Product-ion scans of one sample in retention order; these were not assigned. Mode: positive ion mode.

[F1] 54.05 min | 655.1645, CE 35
[
207.1062 [85%]
235.0255 [2%]
249.0582 [1%]
271.1321 [4%]
272.1863 [3%]
273.0239 [2%]
275.1092 [1%]
287.0295 [97%]
291.1135 [2%]
305.0299 [1%]
329.2163 [18%]
333.1562 [3%]
351.1108 [5%]
353.1505 [2%]
369.0145 [100%]
395.1195 [7%]
413.2256 [2%]
431.2422 [4%]
449.0793 [7%]
488.4578 [1%]
491.2174 [1%]
517.1899 [3%]
521.2059 [1%]
522.1539 [3%]
601.1016 [2%]
619.2844 [2%]
636.4971 [4%]
637.1692 [8%]
]

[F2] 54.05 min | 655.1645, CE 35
[
207.0278 [100%]
208.0306 [68%]
287.0725 [75%]
288.0681 [75%]
298.3162 [4%]
304.9980 [5%]
311.1910 [5%]
329.2165 [41%]
330.2441 [16%]
352.2186 [7%]
368.9692 [64%]
370.1384 [76%]
395.0418 [14%]
396.1389 [12%]
431.1873 [5%]
432.1855 [8%]
449.1966 [13%]
450.3062 [6%]
491.5313 [18%]
517.5118 [5%]
518.3873 [6%]
589.7094 [5%]
602.0945 [7%]
612.2582 [5%]
620.2519 [8%]
633.6314 [5%]
637.5132 [5%]
638.1719 [64%]
]

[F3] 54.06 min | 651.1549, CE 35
[
271.0960 [100%]
272.1473 [69%]
314.1047 [1%]
403.2857 [4%]
404.2056 [2%]
433.1459 [3%]
434.0355 [5%]
475.1125 [3%]
476.1588 [3%]
502.2072 [2%]
519.1346 [37%]
520.1199 [65%]
565.0782 [4%]
566.0143 [6%]
607.7855 [1%]
633.5577 [2%]
634.2248 [3%]
]

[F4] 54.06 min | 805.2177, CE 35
[
271.0667 [83%]
313.2000 [1%]
433.1355 [10%]
475.0145 [3%]
501.1166 [2%]
517.2587 [2%]
519.1766 [100%]
539.1572 [2%]
557.2803 [8%]
560.9799 [1%]
719.1257 [2%]
787.2045 [3%]
]

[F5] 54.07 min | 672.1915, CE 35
[
233.0800 [12%]
287.1360 [48%]
288.0027 [36%]
404.8039 [19%]
423.3272 [21%]
445.5158 [12%]
470.9001 [15%]
502.2727 [22%]
507.8638 [17%]
511.0754 [23%]
525.9269 [19%]
543.1418 [30%]
554.4597 [13%]
568.1616 [24%]
572.4981 [14%]
581.7682 [15%]
589.9900 [23%]
599.4365 [16%]
614.5132 [15%]
627.6046 [14%]
631.4998 [18%]
636.4661 [37%]
640.9626 [37%]
642.0824 [29%]
644.6168 [28%]
652.9680 [39%]
654.3215 [100%]
655.1544 [23%]
]

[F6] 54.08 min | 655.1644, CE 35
[
207.0454 [90%]
208.1479 [85%]
250.1761 [7%]
287.1167 [100%]
288.1187 [71%]
329.0767 [41%]
330.1266 [55%]
350.9680 [8%]
354.0143 [6%]
366.0834 [6%]
368.9328 [60%]
370.1037 [71%]
395.1104 [21%]
396.1006 [15%]
414.1649 [12%]
431.0977 [9%]
432.1378 [8%]
449.1241 [7%]
450.2601 [30%]
492.1987 [10%]
493.4186 [5%]
502.1919 [5%]
518.2280 [7%]
602.0519 [8%]
620.5018 [6%]
634.4922 [5%]
638.0588 [53%]
639.4206 [5%]
]

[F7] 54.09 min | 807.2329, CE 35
[
271.0590 [90%]
272.0222 [3%]
313.1989 [2%]
433.0577 [8%]
475.1162 [3%]
483.1882 [1%]
501.0308 [3%]
519.0951 [100%]
520.1566 [4%]
521.1297 [3%]
541.3337 [1%]
559.3044 [6%]
561.1688 [1%]
721.2758 [1%]
789.2358 [3%]
]

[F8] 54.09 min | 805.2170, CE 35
[
271.0620 [73%]
433.0917 [7%]
475.0574 [2%]
501.1534 [2%]
517.2204 [1%]
519.1802 [100%]
539.4460 [1%]
557.2337 [5%]
719.2632 [2%]
787.2219 [3%]
]

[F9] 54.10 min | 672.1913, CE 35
[
270.8034 [40%]
297.0205 [42%]
306.3608 [43%]
385.3334 [39%]
433.1270 [27%]
449.4257 [30%]
497.4814 [30%]
538.5435 [34%]
539.3696 [29%]
542.9565 [34%]
561.5340 [31%]
564.1221 [41%]
573.6849 [63%]
582.6490 [28%]
600.0969 [26%]
601.8272 [24%]
603.0772 [50%]
609.6724 [32%]
611.3839 [38%]
627.2133 [60%]
628.5996 [41%]
629.4051 [37%]
631.6277 [28%]
636.1081 [90%]
640.0425 [51%]
641.4060 [45%]
653.2637 [47%]
654.3228 [100%]
]

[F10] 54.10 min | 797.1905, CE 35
[
271.0240 [78%]
313.1635 [2%]
367.1700 [1%]
403.0538 [2%]
433.0635 [8%]
475.2183 [3%]
501.0630 [1%]
519.1578 [100%]
549.1936 [5%]
651.0904 [5%]
711.0701 [4%]
752.9523 [1%]
779.2244 [2%]
]

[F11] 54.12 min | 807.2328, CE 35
[
271.0705 [84%]
272.1716 [2%]
313.1785 [2%]
433.0859 [9%]
475.0549 [3%]
501.2136 [3%]
519.1271 [100%]
520.0278 [4%]
521.1849 [2%]
559.1816 [6%]
721.2335 [2%]
789.1894 [2%]
]

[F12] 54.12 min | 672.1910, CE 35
[
271.0883 [11%]
288.0508 [24%]
315.9179 [11%]
319.1583 [10%]
378.3199 [23%]
420.9268 [25%]
423.3505 [15%]
427.5008 [10%]
479.4212 [21%]
496.4155 [19%]
499.8564 [11%]
503.6602 [10%]
510.2166 [39%]
531.3436 [9%]
533.9920 [19%]
568.4183 [12%]
571.8658 [14%]
597.3341 [14%]
605.9501 [11%]
607.7550 [15%]
621.3875 [13%]
627.7290 [9%]
635.0751 [13%]
635.7230 [10%]
636.6934 [22%]
653.2969 [37%]
654.3165 [100%]
663.0829 [28%]
]

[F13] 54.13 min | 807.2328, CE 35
[
271.0734 [82%]
272.0617 [44%]
313.0772 [2%]
314.3032 [1%]
433.0438 [7%]
434.1812 [7%]
475.0392 [2%]
476.2318 [4%]
501.1106 [1%]
502.0802 [3%]
519.0886 [68%]
520.1068 [100%]
521.2977 [1%]
541.0939 [2%]
542.3560 [2%]
559.2908 [6%]
560.2932 [7%]
721.9674 [4%]
789.2809 [1%]
790.1529 [3%]
]

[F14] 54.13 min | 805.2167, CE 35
[
271.0171 [79%]
313.0374 [1%]
433.0410 [9%]
475.1839 [3%]
501.0635 [2%]
519.0460 [100%]
557.2344 [9%]
719.1462 [2%]
787.1044 [4%]
]

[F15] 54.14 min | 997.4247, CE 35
[
283.1342 [7%]
300.7074 [9%]
301.3297 [18%]
317.1027 [7%]
349.1806 [13%]
367.2043 [21%]
433.0552 [100%]
475.2144 [6%]
520.3198 [7%]
521.0939 [8%]
585.0176 [6%]
594.4170 [12%]
639.7480 [10%]
673.2456 [59%]
679.2335 [6%]
790.0852 [6%]
833.4438 [7%]
834.6355 [26%]
835.3612 [77%]
860.2422 [7%]
863.9670 [9%]
923.2291 [7%]
937.0227 [21%]
951.2482 [7%]
953.2554 [32%]
968.8225 [22%]
978.9849 [24%]
981.1705 [16%]
]

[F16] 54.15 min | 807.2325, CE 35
[
271.0930 [87%]
313.1879 [2%]
433.1103 [9%]
475.1552 [3%]
501.1883 [3%]
519.0365 [100%]
520.0524 [3%]
541.2328 [2%]
559.1412 [6%]
721.1733 [3%]
789.2206 [3%]
]

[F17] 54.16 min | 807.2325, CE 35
[
253.2701 [1%]
271.1214 [97%]
272.0758 [47%]
313.1365 [1%]
433.0181 [7%]
434.0869 [10%]
475.2585 [3%]
476.2461 [2%]
501.1016 [3%]
502.1801 [2%]
519.1093 [84%]
520.1192 [100%]
541.3622 [1%]
542.1282 [2%]
559.2365 [6%]
560.1674 [10%]
722.0496 [4%]
789.4859 [2%]
790.3461 [4%]
]

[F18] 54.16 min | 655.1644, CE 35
[
207.0256 [69%]
208.0864 [54%]
209.2011 [23%]
287.1347 [34%]
288.2290 [22%]
289.1089 [22%]
330.3448 [32%]
355.1620 [15%]
369.1437 [29%]
370.1094 [36%]
371.1369 [56%]
432.3687 [15%]
433.2087 [19%]
451.0992 [34%]
481.3058 [14%]
485.0917 [14%]
495.3358 [13%]
511.2928 [27%]
519.2078 [18%]
525.2499 [75%]
539.2941 [15%]
567.4180 [14%]
601.3446 [14%]
613.2869 [87%]
621.0413 [52%]
624.9192 [37%]
638.2369 [28%]
639.1815 [100%]
]

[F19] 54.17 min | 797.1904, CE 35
[
261.1267 [2%]
271.0938 [63%]
313.0501 [2%]
403.1426 [1%]
433.0270 [6%]
475.1553 [3%]
501.0689 [2%]
519.0710 [100%]
549.1515 [6%]
651.1107 [6%]
711.0492 [5%]
779.1300 [2%]
]

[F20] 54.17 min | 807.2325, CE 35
[
271.0671 [90%]
272.0607 [53%]
273.0650 [35%]
313.0977 [2%]
433.0551 [6%]
434.0625 [7%]
435.0527 [8%]
475.0807 [2%]
476.1269 [3%]
477.0616 [4%]
484.2983 [1%]
501.2673 [1%]
502.1857 [3%]
503.1287 [3%]
519.1292 [48%]
520.1685 [87%]
521.1038 [100%]
542.1639 [1%]
545.0524 [1%]
559.1821 [3%]
560.3792 [7%]
561.2991 [6%]
721.8871 [1%]
723.0764 [4%]
765.2462 [1%]
790.7178 [2%]
791.4446 [6%]
]

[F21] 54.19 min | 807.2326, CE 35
[
271.0679 [99%]
272.0927 [60%]
313.1392 [1%]
314.1335 [1%]
433.0764 [9%]
434.1692 [7%]
475.1674 [3%]
476.2394 [3%]
484.0825 [1%]
501.0884 [2%]
502.2482 [2%]
519.0992 [81%]
520.1354 [100%]
541.3528 [1%]
542.3551 [2%]
559.2029 [6%]
560.2582 [8%]
721.2302 [1%]
722.1207 [2%]
789.5529 [2%]
790.2047 [4%]
]

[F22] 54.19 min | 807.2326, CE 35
[
253.1090 [1%]
271.0468 [100%]
272.0911 [63%]
273.1115 [31%]
314.2551 [2%]
433.0514 [6%]
434.0912 [8%]
435.0259 [6%]
475.2496 [2%]
476.2186 [3%]
477.2202 [3%]
484.0735 [1%]
485.2655 [1%]
501.1567 [2%]
502.2280 [4%]
503.1589 [3%]
519.1223 [52%]
520.1551 [88%]
521.1655 [99%]
543.2744 [1%]
559.3520 [2%]
560.2862 [7%]
561.3249 [10%]
722.1970 [2%]
723.1415 [4%]
777.1979 [2%]
790.5233 [2%]
791.3733 [5%]
]

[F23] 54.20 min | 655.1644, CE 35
[
207.1591 [100%]
208.1084 [30%]
209.0654 [17%]
287.1311 [51%]
287.9597 [24%]
289.1389 [16%]
330.2573 [9%]
331.2667 [23%]
345.0931 [11%]
368.9885 [33%]
369.9958 [19%]
371.1064 [46%]
396.3239 [19%]
397.1320 [18%]
421.0419 [9%]
449.1891 [17%]
451.0929 [24%]
470.3454 [10%]
481.1334 [14%]
495.1835 [38%]
522.0843 [9%]
525.1245 [37%]
571.1667 [15%]
613.2586 [41%]
621.0522 [10%]
629.3830 [13%]
638.8035 [57%]
639.4036 [57%]
]

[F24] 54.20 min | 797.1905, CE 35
[
261.0937 [1%]
271.0543 [79%]
313.2107 [1%]
367.2473 [1%]
403.0650 [2%]
432.9913 [8%]
475.2172 [3%]
501.1185 [3%]
519.0877 [100%]
527.0540 [1%]
549.2039 [4%]
561.0691 [1%]
634.4760 [2%]
651.0673 [6%]
711.2054 [4%]
778.6014 [2%]
779.2165 [2%]
]

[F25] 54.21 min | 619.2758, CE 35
[
271.0769 [10%]
273.1973 [2%]
299.1398 [1%]
315.2469 [2%]
329.2195 [19%]
371.1665 [1%]
438.2582 [1%]
450.4296 [1%]
487.2201 [2%]
533.3577 [1%]
575.2370 [3%]
583.2047 [2%]
601.3011 [100%]
609.9457 [1%]
]

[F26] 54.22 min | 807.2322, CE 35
[
271.1074 [96%]
272.1562 [63%]
273.1857 [29%]
313.0060 [2%]
314.0657 [2%]
433.0826 [8%]
434.1614 [9%]
435.1954 [7%]
475.1545 [2%]
476.1605 [3%]
477.1692 [3%]
484.0445 [1%]
502.1827 [3%]
503.2859 [3%]
519.1292 [45%]
520.1599 [78%]
521.0659 [100%]
543.2026 [2%]
559.0963 [2%]
560.1612 [5%]
561.2847 [8%]
723.1345 [7%]
765.2807 [1%]
791.3049 [4%]
]

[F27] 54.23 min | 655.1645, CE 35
[
207.0646 [75%]
208.0866 [38%]
208.9267 [15%]
287.1405 [46%]
288.1691 [33%]
289.1219 [15%]
329.1090 [22%]
330.1668 [29%]
331.1107 [19%]
369.1751 [16%]
370.0720 [59%]
371.1428 [71%]
384.9208 [8%]
432.2455 [8%]
433.1508 [14%]
450.0783 [22%]
451.1533 [13%]
465.1752 [10%]
481.0827 [8%]
495.2731 [12%]
519.4107 [7%]
525.1268 [28%]
538.4141 [7%]
569.3713 [10%]
613.2073 [46%]
620.8188 [16%]
639.1182 [100%]
642.6500 [8%]
]

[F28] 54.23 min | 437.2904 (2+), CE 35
[
132.9339 [14%]
177.0251 [7%]
219.1907 [6%]
220.8482 [6%]
257.3220 [8%]
309.3739 [11%]
322.8351 [8%]
353.1995 [7%]
358.3386 [24%]
363.6942 [10%]
367.1060 [21%]
372.7704 [10%]
379.2050 [7%]
380.9985 [10%]
387.3097 [14%]
392.8129 [11%]
400.8612 [6%]
402.2422 [100%]
411.0831 [36%]
415.2754 [28%]
419.2885 [59%]
446.3401 [82%]
455.0657 [26%]
476.2057 [62%]
490.2997 [40%]
499.2233 [7%]
520.2930 [25%]
534.2742 [12%]
]

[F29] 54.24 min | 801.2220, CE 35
[
258.1665 [2%]
268.1590 [1%]
271.1461 [1%]
286.0517 [9%]
301.1342 [100%]
783.2416 [5%]
]

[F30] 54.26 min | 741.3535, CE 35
[
271.1512 [100%]
300.2284 [8%]
301.2585 [7%]
309.1911 [9%]
347.0015 [19%]
348.0010 [37%]
426.0649 [10%]
429.4142 [8%]
433.0179 [23%]
463.2939 [16%]
475.5084 [8%]
527.4133 [15%]
559.1974 [39%]
560.0248 [14%]
561.4698 [8%]
572.3226 [9%]
577.4406 [12%]
579.0841 [20%]
581.5822 [8%]
591.5074 [8%]
660.2652 [15%]
667.7804 [11%]
681.4726 [13%]
696.7794 [10%]
705.5749 [9%]
709.3300 [11%]
722.9670 [9%]
725.1612 [16%]
]

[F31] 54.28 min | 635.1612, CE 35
[
255.0272 [58%]
271.0366 [100%]
297.1300 [2%]
301.1957 [12%]
387.1246 [7%]
433.1243 [16%]
473.2807 [2%]
503.1445 [59%]
549.2830 [2%]
616.1758 [1%]
617.3661 [2%]
]

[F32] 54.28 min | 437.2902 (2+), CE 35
[
223.0504 [12%]
245.3264 [12%]
257.4192 [12%]
265.1935 [11%]
279.1060 [11%]
301.3768 [14%]
314.2879 [14%]
323.0940 [10%]
335.9465 [10%]
358.2533 [44%]
379.4434 [40%]
381.0299 [46%]
393.2200 [33%]
394.4368 [11%]
401.4468 [16%]
402.3331 [85%]
408.9944 [11%]
411.0970 [39%]
415.4027 [14%]
419.3062 [42%]
420.1145 [25%]
423.2122 [16%]
446.2253 [88%]
454.7147 [10%]
476.3200 [100%]
490.2989 [26%]
499.3291 [14%]
520.4858 [37%]
]

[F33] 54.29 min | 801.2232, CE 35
[
258.1717 [2%]
268.1703 [1%]
286.1413 [7%]
301.1014 [100%]
765.1870 [1%]
783.3226 [7%]
]

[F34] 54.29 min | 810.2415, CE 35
[
271.0327 [80%]
272.0497 [74%]
273.0719 [43%]
274.1949 [21%]
314.2924 [2%]
315.1775 [2%]
369.3577 [2%]
433.0117 [6%]
434.1434 [11%]
435.1074 [8%]
436.2214 [4%]
476.1859 [2%]
503.3433 [4%]
504.2549 [2%]
519.0731 [26%]
520.1376 [68%]
521.1099 [90%]
522.1507 [100%]
544.3503 [3%]
560.1992 [4%]
561.3417 [3%]
562.2896 [7%]
675.1917 [3%]
722.1398 [3%]
723.8730 [2%]
765.6951 [2%]
777.8217 [2%]
792.2637 [8%]
]

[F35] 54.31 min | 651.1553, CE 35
[
271.0581 [100%]
313.1744 [1%]
403.1364 [2%]
433.1750 [5%]
475.1520 [4%]
501.1451 [1%]
519.0983 [62%]
565.0011 [5%]
633.1988 [1%]
]

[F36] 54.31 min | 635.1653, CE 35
[
255.1629 [24%]
271.0556 [100%]
301.0449 [5%]
387.1636 [3%]
433.0529 [15%]
473.0925 [2%]
503.1042 [25%]
548.9065 [1%]
617.1317 [2%]
]

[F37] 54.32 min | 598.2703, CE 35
[
188.9804 [7%]
229.1809 [8%]
231.0203 [57%]
247.2074 [22%]
248.9301 [55%]
260.9591 [17%]
265.2157 [14%]
273.1082 [12%]
285.1477 [7%]
302.2816 [9%]
302.9132 [23%]
315.0875 [6%]
320.9286 [8%]
325.2217 [12%]
351.2306 [40%]
369.0590 [45%]
370.7850 [10%]
387.0103 [100%]
389.0219 [83%]
405.0271 [11%]
406.1686 [17%]
406.9845 [88%]
422.2587 [11%]
424.4216 [26%]
425.0355 [58%]
554.2729 [8%]
562.7703 [12%]
580.3632 [10%]
]

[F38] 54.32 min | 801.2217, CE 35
[
258.0376 [2%]
286.0648 [9%]
301.0605 [100%]
783.3030 [6%]
]

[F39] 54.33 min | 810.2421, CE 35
[
271.0501 [78%]
272.0656 [91%]
273.0746 [51%]
274.0107 [23%]
313.2185 [5%]
348.9909 [1%]
350.3452 [1%]
433.0613 [4%]
433.9852 [10%]
435.2273 [10%]
436.0458 [4%]
477.1979 [3%]
478.2715 [3%]
504.0716 [4%]
519.2492 [37%]
520.1603 [64%]
521.1068 [81%]
522.1561 [100%]
544.0728 [3%]
559.2474 [1%]
560.3474 [10%]
561.2560 [4%]
562.3115 [8%]
675.3189 [2%]
723.1454 [3%]
724.1572 [4%]
730.3147 [2%]
792.1307 [10%]
]

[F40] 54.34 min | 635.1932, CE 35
[
255.1138 [14%]
271.0446 [100%]
301.1176 [3%]
387.1935 [1%]
432.9982 [16%]
473.2691 [3%]
503.1055 [14%]
]

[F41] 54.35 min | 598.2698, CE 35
[
212.9730 [5%]
231.0441 [52%]
242.8817 [3%]
247.2282 [12%]
249.0359 [34%]
260.9048 [11%]
265.1705 [16%]
267.0914 [5%]
273.1392 [6%]
283.1731 [5%]
284.9804 [7%]
302.9075 [21%]
320.8423 [7%]
325.2284 [11%]
351.1909 [42%]
369.1626 [39%]
371.0690 [7%]
387.1968 [76%]
388.9524 [72%]
405.1227 [7%]
406.8900 [100%]
422.2659 [7%]
424.1422 [4%]
424.8354 [58%]
527.0984 [5%]
545.2429 [3%]
562.4958 [4%]
580.3586 [7%]
]

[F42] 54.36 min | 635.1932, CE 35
[
255.0973 [10%]
256.1098 [11%]
271.0635 [100%]
272.0786 [99%]
301.1207 [2%]
302.1996 [3%]
388.1545 [2%]
433.0877 [10%]
434.1592 [21%]
456.0623 [1%]
474.1481 [4%]
503.1566 [4%]
504.1354 [18%]
550.0590 [2%]
618.0995 [3%]
]

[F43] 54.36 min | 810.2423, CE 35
[
271.0569 [80%]
272.0562 [80%]
273.0881 [61%]
274.1539 [20%]
314.1162 [2%]
352.1170 [2%]
367.9832 [2%]
433.0339 [5%]
434.1228 [6%]
435.1648 [8%]
436.3160 [5%]
477.1323 [4%]
486.1256 [2%]
502.4050 [3%]
503.1948 [3%]
519.0607 [30%]
520.0621 [58%]
521.0780 [84%]
522.1398 [100%]
560.1456 [4%]
561.2986 [9%]
562.2676 [8%]
581.1606 [2%]
675.3652 [2%]
724.2820 [5%]
728.7473 [2%]
792.1188 [17%]
792.8419 [2%]
]

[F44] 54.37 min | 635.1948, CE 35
[
255.0991 [9%]
271.0025 [100%]
301.0640 [2%]
433.0711 [14%]
473.2243 [2%]
503.0459 [8%]
617.1622 [1%]
]

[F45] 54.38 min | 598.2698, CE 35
[
213.0908 [7%]
229.1257 [6%]
231.0422 [47%]
242.8822 [5%]
247.1873 [14%]
249.0006 [27%]
260.8876 [13%]
265.1476 [16%]
272.9693 [13%]
283.1445 [3%]
284.9329 [6%]
302.3024 [6%]
302.9319 [15%]
315.2486 [3%]
320.7193 [6%]
325.1965 [10%]
333.0839 [7%]
351.2324 [40%]
369.1367 [47%]
371.0184 [8%]
387.0419 [87%]
388.9206 [67%]
405.0338 [15%]
406.9031 [100%]
422.1911 [6%]
424.8876 [66%]
527.2728 [3%]
562.9561 [4%]
]

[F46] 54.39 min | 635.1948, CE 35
[
255.0708 [7%]
256.0493 [9%]
271.0968 [100%]
272.1599 [90%]
301.0066 [2%]
302.1108 [2%]
433.0840 [10%]
434.1425 [21%]
473.2944 [2%]
474.2673 [3%]
502.9875 [2%]
504.0743 [15%]
618.2111 [3%]
]

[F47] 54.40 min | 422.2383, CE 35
[
129.1311 [5%]
136.8744 [5%]
162.8318 [18%]
172.9802 [5%]
174.1411 [4%]
208.8890 [4%]
233.0212 [3%]
254.1839 [4%]
268.1109 [18%]
268.9281 [100%]
290.2712 [7%]
291.1943 [8%]
294.1253 [6%]
331.6992 [9%]
344.6981 [5%]
360.4422 [3%]
363.3769 [5%]
373.1531 [3%]
376.3129 [8%]
378.2517 [6%]
379.2631 [8%]
380.8067 [6%]
387.0300 [4%]
395.2623 [6%]
403.4605 [6%]
413.2718 [23%]
416.8857 [3%]
422.2347 [4%]
]

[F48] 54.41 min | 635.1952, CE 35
[
255.0361 [6%]
271.0311 [100%]
301.1642 [1%]
433.0005 [15%]
473.1176 [2%]
503.0552 [6%]
]

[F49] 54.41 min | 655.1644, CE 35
[
207.0209 [100%]
224.9268 [1%]
258.2051 [1%]
271.1144 [3%]
272.1321 [3%]
273.1643 [2%]
287.0766 [75%]
291.1249 [2%]
315.1923 [2%]
329.1525 [11%]
350.2802 [2%]
351.1744 [8%]
369.0126 [78%]
395.2395 [3%]
413.1752 [1%]
431.1618 [5%]
449.1519 [5%]
517.4146 [4%]
522.1870 [3%]
523.0950 [3%]
562.7086 [1%]
569.1260 [2%]
581.1232 [1%]
601.0778 [1%]
625.3544 [1%]
636.0499 [3%]
637.1040 [11%]
]

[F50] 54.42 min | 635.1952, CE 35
[
255.0762 [4%]
256.0645 [5%]
271.0752 [100%]
272.1129 [95%]
302.1486 [1%]
433.2405 [11%]
434.2001 [19%]
473.1993 [1%]
474.1967 [4%]
503.2067 [3%]
504.1229 [9%]
618.1929 [2%]
]

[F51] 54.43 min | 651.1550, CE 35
[
271.0732 [93%]
272.0968 [92%]
315.1876 [2%]
316.0726 [1%]
403.2151 [1%]
404.3105 [3%]
433.1216 [5%]
434.2440 [7%]
475.1953 [1%]
476.2278 [5%]
501.9772 [3%]
519.0574 [21%]
520.0880 [100%]
565.0716 [2%]
566.0489 [9%]
607.7603 [2%]
633.5578 [3%]
634.2265 [7%]
]

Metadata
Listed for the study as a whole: Petroselinum crispum, blank sample
Instrument: LTQ-FT (Thermo Fisher Scientific)
This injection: cultivar: Paramount; treatment: greenhouse grown; tissue: shoot; organism: Petroselinum crispum
Data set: LC-MS analysis of parsley
Accession: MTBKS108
